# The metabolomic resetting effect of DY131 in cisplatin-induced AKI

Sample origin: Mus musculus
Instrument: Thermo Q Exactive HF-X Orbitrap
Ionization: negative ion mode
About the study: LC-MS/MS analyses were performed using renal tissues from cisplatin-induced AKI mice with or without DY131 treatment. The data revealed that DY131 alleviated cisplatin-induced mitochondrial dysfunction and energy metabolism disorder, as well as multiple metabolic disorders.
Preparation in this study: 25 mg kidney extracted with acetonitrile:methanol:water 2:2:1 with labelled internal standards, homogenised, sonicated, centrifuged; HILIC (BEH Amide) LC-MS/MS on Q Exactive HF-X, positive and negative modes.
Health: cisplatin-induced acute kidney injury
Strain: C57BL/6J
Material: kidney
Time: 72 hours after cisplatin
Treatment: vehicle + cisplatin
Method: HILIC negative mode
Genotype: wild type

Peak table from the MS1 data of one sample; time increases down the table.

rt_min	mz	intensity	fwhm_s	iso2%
4.59	93.008	3.0e4	54	-
4.61	571.287	2.1e5	3	-
4.61	203.022	5.0e4	14	-
4.61	185.081	3.2e4	6	-
4.61	165.055	2.4e4	27	-
4.61	236.971	1.6e4	14	-
4.63	222.098	1.6e5	5	-
4.63	285.094	1.1e5	5	-
4.63	183.015	7.1e4	5	-
4.63	258.075	6.0e4	4	-
4.63	215.032	2.3e4	11	-
4.63	239.077	1.8e4	20	-
4.63	242.051	1.8e4	8	-
4.63	247.013	1.1e4	7	-
4.64	87.019	2.3e5	6	-
4.64	219.977	2.3e4	9	-
4.64	204.052	1.3e4	4	-
4.66	526.315	1.6e4	4	-
4.67	145.049	2.4e4	18	-
4.67	643.316	2.4e4	8	-
4.67	148.905	1.8e4	18	-
4.67	374.992	1.5e4	8	-
4.67	623.348	1.1e4	6	-
4.69	621.332	1.7e4	5	-
4.71	160.060	2.6e5	4	-
4.71	112.987	1.5e5	47	-
4.71	147.945	6.2e4	33	-
4.71	131.034	4.8e4	7	-
4.71	149.944	3.3e4	12	-
4.71	227.139	2.4e4	8	-
4.71	295.227	1.6e4	10	-
4.72	125.899	1.4e5	67	-
4.72	324.093	9.4e4	6	-
4.72	95.024	7.9e4	39	-
4.72	322.060	4.9e4	5	-
4.72	118.040	3.5e4	27	-
4.72	263.077	3.5e4	6	-
4.72	246.074	3.2e4	8	-
4.72	158.909	3.2e4	16	-
4.72	145.013	2.5e4	6	-
